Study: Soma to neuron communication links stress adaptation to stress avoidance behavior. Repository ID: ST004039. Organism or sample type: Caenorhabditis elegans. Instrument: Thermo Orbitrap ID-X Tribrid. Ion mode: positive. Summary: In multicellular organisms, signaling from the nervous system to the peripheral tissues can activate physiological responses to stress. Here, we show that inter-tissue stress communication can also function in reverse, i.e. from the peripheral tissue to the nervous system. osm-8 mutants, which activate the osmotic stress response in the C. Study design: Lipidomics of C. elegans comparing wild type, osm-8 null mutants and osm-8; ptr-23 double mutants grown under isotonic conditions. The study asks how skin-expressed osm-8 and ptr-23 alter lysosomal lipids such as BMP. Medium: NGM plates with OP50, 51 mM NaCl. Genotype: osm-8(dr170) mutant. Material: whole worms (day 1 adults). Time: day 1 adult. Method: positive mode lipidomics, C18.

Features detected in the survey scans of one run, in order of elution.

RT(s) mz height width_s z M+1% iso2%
906 646.5404 3.7e5 9 1 48 -
906 816.6384 3.6e5 9 1 24 -
906 764.5747 1.9e5 27 - - -
906 283.1541 1.5e5 276 - - -
906 596.5248 1.4e5 8 - - -
906 674.5713 9.6e4 6 - - -
906 651.4959 9.6e4 9 - - -
907 751.5617 2.5e5 29 - - -
907 341.1569 1.2e5 236 - - -
909 793.6703 1.5e5 8 - - -
909 838.6316 1.0e5 6 - - -
909 374.2900 9.8e4 35 - - -
911 720.5535 6.8e5 9 1 43 -
911 774.5403 2.9e5 8 - - -
911 764.5555 1.7e5 6 - - -
911 407.2470 1.2e5 122 - - -
911 316.2481 9.4e4 225 - - -
911 272.1856 9.1e4 238 - - -
912 674.6289 3.7e5 6 1 45 -
912 525.5604 2.4e5 6 - - -
912 452.2489 1.5e5 276 - - -
912 421.2544 1.2e5 30 - - -
912 444.2589 1.1e5 167 - - -
912 532.3114 8.8e4 270 - - -
914 678.5432 2.1e5 8 - - -
914 790.6218 1.3e5 8 - - -
914 821.6741 1.1e5 8 - - -
914 802.5952 9.2e4 17 - - -
915 744.5535 7.0e5 9 1 43 -
915 660.5561 3.8e5 8 1 45 -
915 766.5748 1.7e5 9 1 57 -
915 774.5642 1.4e5 12 1 49 -
915 688.5869 8.7e4 11 - - -
917 684.2027 6.3e5 8 1 59 43
917 780.5506 4.2e5 11 1 50 -
917 847.7003 2.0e5 6 - - -
917 555.4803 1.6e5 6 - - -
917 1488.1365 1.4e5 6 1 113 -
917 794.6093 1.2e5 11 1 57 -
918 762.6003 8.9e5 8 1 43 12
918 1490.1125 3.7e5 6 1 82 51
918 872.6842 2.3e5 8 1 57 -
918 754.6184 1.6e5 11 1 42 -
918 1462.1201 1.0e5 11 1 93 -
920 810.5976 6.6e5 9 1 59 11
920 702.5430 4.0e5 9 - - -
920 754.5353 2.6e5 9 1 39 -
920 777.6112 1.3e5 6 - - -
920 796.6203 1.0e5 6 - - -
921 850.6315 2.2e5 8 1 63 -
921 417.2594 1.1e5 104 - - -
923 506.2957 1.4e5 198 - - -
923 491.2953 9.5e4 97 - - -
924 646.5404 3.6e5 8 1 40 -
924 726.5401 2.4e5 8 1 41 -
924 325.2008 1.4e5 198 - - -
924 672.5557 1.1e5 9 - - -
926 717.5903 4.2e5 9 1 42 -
926 348.2380 2.9e5 224 - - -
927 750.5400 7.1e5 8 1 47 -
927 1456.1102 4.0e5 6 1 82 43
927 770.5691 3.5e5 8 1 50 -
927 731.5681 2.3e5 6 - - -
927 815.6628 1.6e5 8 - - -
927 368.2278 1.5e5 268 - - -
927 576.3375 9.3e4 43 - - -
929 622.5404 4.4e5 8 1 44 -
929 627.4955 1.3e5 6 - - -
930 720.5536 4.2e5 8 1 47 -
930 352.2329 3.2e5 35 - - -
930 416.2278 9.4e4 233 - - -
932 436.2539 2.8e5 248 1 23 -
932 367.1726 1.1e5 230 - - -
933 716.5587 3.4e5 9 1 36 -
933 758.6863 2.1e5 6 - - -
933 288.1805 1.9e5 262 - - -
933 786.6367 1.4e5 6 - - -
933 426.2696 1.2e5 216 - - -
933 686.5717 1.1e5 11 - - -
935 784.5848 5.0e5 8 1 52 -
935 516.3164 9.8e4 102 - - -
935 840.6472 9.7e4 12 - - -
936 760.6210 4.5e5 11 1 50 -
936 836.6134 2.2e5 15 1 51 -
936 290.1961 2.1e5 207 - - -
936 482.2958 1.7e5 35 - - -
936 766.5742 1.6e5 8 - - -
936 410.2746 1.4e5 107 - - -
938 796.5846 5.2e5 8 1 51 -
938 726.5404 1.2e5 6 - - -
939 768.5898 2.9e5 11 - - -
939 610.5403 1.9e5 11 - - -
941 660.5560 3.9e5 8 1 41 -
941 798.6367 1.8e5 9 1 44 -
944 969.7112 5.2e5 8 1 48 -
944 677.5113 3.9e5 9 1 51 -
944 700.5874 3.3e5 9 1 70 -
944 852.6473 1.7e5 8 1 57 -
944 804.6106 9.2e4 6 - - -
946 1460.1416 7.8e5 6 1 95 -
946 494.4930 3.1e5 8 - - -
946 817.6789 2.8e5 8 1 48 -
946 761.6526 2.6e5 8 1 45 -
946 934.6531 2.0e5 8 - - -
946 697.3649 1.7e5 6 - - -
946 831.6946 1.2e5 6 - - -
946 832.6981 1.1e5 6 - - -
946 536.3062 9.6e4 189 - - -
947 1476.1364 6.9e5 6 1 101 48
947 808.5848 3.5e5 8 - - -
947 720.5536 3.2e5 6 1 40 -
947 271.1540 1.3e5 190 - - -
947 512.3064 9.1e4 59 - - -
947 618.5427 8.8e4 8 - - -
949 768.5508 5.1e5 11 1 47 -
949 596.5612 3.8e5 9 1 38 -
949 1492.1306 3.5e5 6 1 117 51
949 578.5505 1.9e5 9 - - -
949 1446.1259 1.6e5 8 1 93 -
949 791.6267 1.5e5 17 - - -
949 269.1747 1.2e5 245 - - -
949 422.2384 1.1e5 177 - - -
949 313.2373 9.9e4 271 - - -
950 1462.1186 3.0e5 5 1 75 53
950 686.5926 2.1e5 9 1 52 -
950 623.5242 1.1e5 6 - - -
950 385.2216 1.0e5 180 - - -
950 435.2698 8.7e4 125 - - -
952 738.5402 2.6e5 9 1 60 -
952 663.5167 1.5e5 11 - - -
952 641.5350 1.2e5 6 - - -
952 377.2282 1.2e5 169 - - -
952 461.2855 8.9e4 250 - - -
953 784.5849 3.0e5 8 1 58 -
953 658.5615 2.9e5 11 1 55 -
953 776.5554 1.7e5 8 - - -
953 844.6889 1.5e5 6 - - -
955 872.6846 8.2e5 6 1 48 16
955 791.6636 2.3e5 11 1 60 -
955 648.5561 1.8e5 14 1 58 -
955 901.7369 1.1e5 6 - - -
956 628.5873 7.4e5 8 1 44 -
956 760.6211 3.1e5 9 1 54 -
956 253.1797 1.2e5 276 - - -
956 768.5885 9.4e4 9 - - -
958 610.5403 1.5e5 9 - - -
959 636.5560 8.6e5 8 1 46 -
959 664.5873 1.5e5 9 - - -
959 641.5113 1.5e5 8 - - -
961 742.6554 7.8e5 6 1 52 -
961 766.5736 3.2e5 8 1 54 -
961 796.5852 2.9e5 8 - - -
961 936.6683 2.3e5 8 - - -
961 311.1462 1.1e5 108 - - -
962 511.5083 3.9e5 8 - - -
962 419.2387 1.1e5 187 - - -
964 835.6897 5.8e5 9 1 52 -
964 773.5889 5.0e5 8 - - -
964 758.5690 1.0e5 8 - - -
965 740.5566 3.0e5 12 - - -
965 712.6443 2.3e5 6 - - -
965 460.2903 2.0e5 283 - - -
965 476.2852 1.9e5 201 - - -
965 292.1754 1.1e5 207 - - -
967 686.6291 8.3e5 6 1 44 -
967 831.7029 5.8e5 8 1 53 -
967 691.5844 5.2e5 6 1 44 -
967 772.6203 4.7e5 8 1 61 -
967 756.7073 3.6e5 6 1 52 -
967 466.2645 1.5e5 238 - - -
967 550.3220 1.2e5 120 - - -
967 441.2093 1.1e5 55 - - -
967 276.1440 9.8e4 76 - - -
967 451.2647 9.6e4 142 - - -
967 443.2251 9.2e4 172 - - -
968 776.6156 3.4e5 9 1 66 -
968 825.6447 2.3e5 11 1 48 -
968 864.6470 2.2e5 8 1 61 -
968 1434.1246 1.9e5 6 - - -
968 1142.6448 1.7e5 8 1 103 -
968 391.2521 1.2e5 172 - - -
968 1183.6709 1.2e5 6 - - -
968 420.2227 1.0e5 210 - - -
968 465.2893 9.1e4 105 - - -
970 738.5403 3.1e5 8 1 46 -
970 1170.6760 1.9e5 9 1 100 71
970 520.3113 1.4e5 129 - - -
970 433.2542 1.4e5 154 - - -
970 460.2539 9.6e4 143 - - -
971 372.2380 1.6e5 329 - - -
971 363.2207 1.5e5 201 - - -
971 397.1831 1.1e5 236 - - -
973 665.5113 7.4e5 8 1 47 -
973 466.3008 2.0e5 87 - - -
973 615.4969 2.0e5 6 - - -
973 686.5715 1.3e5 6 - - -
974 404.2641 4.6e5 321 - - -
974 784.5850 1.9e5 8 - - -
974 753.5874 1.6e5 6 - - -
976 734.5692 7.5e5 6 1 43 -
